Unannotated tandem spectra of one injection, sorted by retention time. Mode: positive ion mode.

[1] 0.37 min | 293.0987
mass | height
160.0553 | 1000
132.0613 | 659
112.8925 | 179
114.0518 | 76
247.0845 | 72
86.0582 | 68
114.8897 | 48
74.0592 | 43

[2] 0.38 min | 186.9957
mass | height
104.9931 | 1000
186.9955 | 469
112.8960 | 346

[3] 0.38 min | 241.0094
mass | height
120.9668 | 1000
181.0871 | 478
241.0090 | 409
98.9201 | 386
150.9778 | 330
180.9828 | 246
120.9253 | 220
223.0926 | 217
98.9771 | 198
132.9657 | 174
112.8959 | 104
181.0236 | 96
114.8938 | 93
180.9258 | 85
139.0426 | 84
100.9179 | 82
139.9982 | 82
163.0731 | 80
180.9455 | 75
200.0590 | 67
78.9524 | 56
188.8291 | 44

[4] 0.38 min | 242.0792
mass | height
242.0787 | 1000
186.8258 | 244
112.8936 | 193
183.0031 | 183
188.8264 | 162
114.8908 | 151
160.0334 | 132
182.0909 | 87
77.9687 | 63
182.0314 | 50
151.9772 | 45
181.9562 | 37
121.9673 | 30
184.2088 | 25
160.0444 | 23
55.0565 | 20
98.9227 | 18
149.1000 | 11

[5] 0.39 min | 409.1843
mass | height
409.1818 | 1000
310.8457 | 254
112.8960 | 186
114.8931 | 153
268.8322 | 91
212.8700 | 69
136.9395 | 54
308.8504 | 44
212.9710 | 35
234.9184 | 30
276.8976 | 28
244.9523 | 25
138.9375 | 20
268.9960 | 19
292.8754 | 19
310.9467 | 18
210.8698 | 18
186.9950 | 13
252.8533 | 12
311.8506 | 11
266.9261 | 11

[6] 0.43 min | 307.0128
mass | height
307.0130 | 1000
225.0923 | 23
166.9501 | 20
208.9795 | 18
224.9978 | 18
112.8956 | 15
209.0077 | 12
225.0758 | 11
208.0217 | 11
136.9361 | 10
224.9782 | 9
207.0166 | 8
290.1017 | 7
208.9660 | 6

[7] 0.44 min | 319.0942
mass | height
319.0958 | 1000
138.9386 | 676
136.9402 | 348
220.9414 | 342
236.9144 | 211
218.9438 | 208
274.9091 | 29

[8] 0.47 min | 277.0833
mass | height
277.0852 | 1000
112.8964 | 366
157.0527 | 28
136.9393 | 22
203.0980 | 16
96.9240 | 15

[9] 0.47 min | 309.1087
mass | height
309.1086 | 1000
112.8966 | 997
136.9412 | 320
210.8735 | 288
236.1280 | 263
144.9263 | 237
264.1238 | 186
237.1346 | 178
234.9160 | 150
235.1224 | 148
281.0715 | 106
211.0755 | 95
226.9879 | 93
263.1151 | 51
236.1127 | 49
227.1071 | 42

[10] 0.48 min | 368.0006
mass | height
368.0035 | 1000
278.0083 | 184
321.9970 | 73
236.0356 | 56
324.0040 | 42
164.9577 | 35
218.0121 | 31
190.0809 | 31
285.9775 | 27
270.8278 | 27
351.1769 | 21
234.0161 | 16
220.0404 | 15
350.0989 | 14
152.0690 | 14
333.2041 | 14
266.0063 | 13
220.0041 | 13
176.8758 | 12
205.9867 | 11
263.9872 | 10
184.0482 | 10
273.1037 | 10
270.0035 | 8
203.9733 | 8
201.0160 | 8
120.9695 | 8
333.1602 | 8
112.8932 | 8

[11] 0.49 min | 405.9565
mass | height
389.1860 | 1000
405.9553 | 757
346.0206 | 386
105.0707 | 156
388.1866 | 127
121.0645 | 108
106.0740 | 105
269.1266 | 81
122.0680 | 63
268.1270 | 57
284.0200 | 54
302.0287 | 42

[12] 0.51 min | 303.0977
mass | height
138.9376 | 1000
220.9403 | 453
136.9405 | 369
258.9390 | 206
218.9393 | 149
268.1976 | 141
94.9298 | 127
160.9023 | 112
202.9708 | 100
122.9242 | 99
243.0324 | 91
204.9283 | 70
220.8979 | 70
112.8962 | 69
234.9180 | 50
221.0263 | 42
133.1012 | 41

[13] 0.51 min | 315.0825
mass | height
269.1271 | 1000
243.1160 | 764
233.0309 | 754
227.1176 | 567
214.1043 | 488
287.1313 | 459
174.0885 | 418
252.0997 | 416
297.2448 | 411
255.1189 | 391
297.1332 | 370
85.0649 | 297
184.1037 | 291
298.1142 | 288
241.1306 | 278
157.0976 | 269
273.1261 | 256
150.9786 | 199
172.0723 | 188
161.0696 | 181
230.0996 | 181
279.1652 | 179
213.1090 | 174
198.0918 | 168
297.1850 | 164
233.0805 | 164
182.1021 | 161
297.1183 | 159
273.1132 | 158
271.1125 | 157
237.1191 | 147
227.0822 | 144
218.1119 | 141
59.0670 | 137
131.0703 | 136
204.1006 | 136

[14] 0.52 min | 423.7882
mass | height
266.1429 | 1000
407.2668 | 824
326.1947 | 738
342.0251 | 630
221.1604 | 608
389.2741 | 605
284.0617 | 574
114.8991 | 511
347.0131 | 507
342.1497 | 504
260.1161 | 439
216.0158 | 400
136.9449 | 359
379.9301 | 265
319.9299 | 244
303.0399 | 237
239.1556 | 211
214.0475 | 199
387.9711 | 134
203.1395 | 97

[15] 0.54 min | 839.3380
mass | height
453.1664 | 1000
425.1357 | 531
839.3397 | 128

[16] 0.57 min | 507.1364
mass | height
425.1342 | 1000
507.1396 | 121

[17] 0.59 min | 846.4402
mass | height
415.2103 | 1000
432.2373 | 588
846.4423 | 239
119.0850 | 131
281.1378 | 104
135.0796 | 45

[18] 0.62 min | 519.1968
mass | height
437.1935 | 1000
519.1921 | 209

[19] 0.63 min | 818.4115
mass | height
415.2119 | 1000
432.2381 | 580
818.4084 | 384
387.1802 | 284
404.2068 | 163
119.0853 | 97
281.1382 | 52

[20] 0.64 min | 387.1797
mass | height
387.1852 | 1000
105.0705 | 530
331.1310 | 407
175.0145 | 129
121.0649 | 97
267.1203 | 49
275.0688 | 39
281.1001 | 26
147.0642 | 24
129.0556 | 22
231.0770 | 22

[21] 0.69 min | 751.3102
mass | height
437.1938 | 1000
751.3096 | 214
337.1042 | 113
453.1674 | 94

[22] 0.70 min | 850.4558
mass | height
437.1933 | 1000
850.4512 | 786
417.2173 | 610
416.2145 | 472
418.2192 | 461
434.2399 | 392
435.2444 | 279
433.2429 | 266
415.2103 | 215
419.2234 | 199
436.2515 | 138
432.2397 | 128
119.0845 | 99
438.1945 | 93
120.0890 | 50
435.1672 | 49
454.1699 | 47
436.1804 | 47
453.1633 | 45

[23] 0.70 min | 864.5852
mass | height
453.1696 | 1000
415.2090 | 993
450.1757 | 400
416.2148 | 382
864.5788 | 237
454.1693 | 221
451.1535 | 220
433.2343 | 210
417.2114 | 194
451.2177 | 147
449.2328 | 147
449.2906 | 122
455.1764 | 111
432.2371 | 108
450.2338 | 107
449.2075 | 92
448.2425 | 92
433.2623 | 90
297.1351 | 79
847.5426 | 76
298.1407 | 75
297.1424 | 75
805.2153 | 74
450.2849 | 73
449.0287 | 73
281.1359 | 73
437.1982 | 72
453.1945 | 61
449.2635 | 61
454.1381 | 55
299.1322 | 45

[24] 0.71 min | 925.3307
mass | height
511.1234 | 1000
453.1642 | 886
925.3311 | 665
437.1926 | 98
511.2106 | 60

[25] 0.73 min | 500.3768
mass | height
500.3839 | 1000
483.3578 | 469
465.3568 | 289
447.3477 | 282
429.3311 | 198
86.0716 | 121
371.2293 | 88
411.3250 | 74
133.0851 | 59
223.1689 | 50
387.3255 | 46
177.1097 | 43
249.1887 | 43
279.2355 | 42
401.3376 | 40
423.3441 | 35
419.3523 | 31
405.3316 | 30
295.2330 | 29
89.0612 | 25
163.1500 | 24
297.2411 | 24
281.2151 | 21
305.2242 | 21
277.2130 | 19

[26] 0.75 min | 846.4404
mass | height
415.2103 | 1000
432.2370 | 368
846.4407 | 179
119.0853 | 93
281.1380 | 70

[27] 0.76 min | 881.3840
mass | height
467.1831 | 1000
453.1657 | 485
881.3848 | 354

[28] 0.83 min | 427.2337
mass | height
427.2338 | 1000
59.0628 | 204
391.3205 | 27
410.3111 | 18
409.3326 | 14
392.2821 | 13
410.3294 | 13
363.3280 | 11
374.2831 | 10
391.3463 | 10
373.3020 | 9
345.3322 | 9

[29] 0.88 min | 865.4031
mass | height
451.1993 | 1000
453.1657 | 578
865.4001 | 491
437.1943 | 168

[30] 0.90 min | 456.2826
mass | height
59.0627 | 1000
421.3318 | 932
439.3397 | 663
403.3206 | 607
88.1123 | 454
375.3228 | 288
119.0868 | 169
385.3035 | 161
156.1397 | 160
439.2449 | 160
279.2321 | 158
385.3235 | 128
60.0662 | 87
397.2135 | 70
454.7196 | 62
261.1040 | 60
421.2890 | 59
397.1954 | 58
303.2361 | 54
305.1741 | 50
251.1945 | 49
439.2973 | 48
253.2084 | 46
173.1348 | 43
305.1513 | 43
133.0618 | 40

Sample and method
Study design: Plasma from patients in an intensive weight management clinic was profiled by untargeted metabolomics. Patients differed in glycemic status (normoglycemic, pre-diabetic, diabetic) and in the presence of neuropathy. The design supports comparing these groups.
Sample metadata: method: reversed-phase LC-MS QTOF positive mode; run type: pooled QC
Dataset: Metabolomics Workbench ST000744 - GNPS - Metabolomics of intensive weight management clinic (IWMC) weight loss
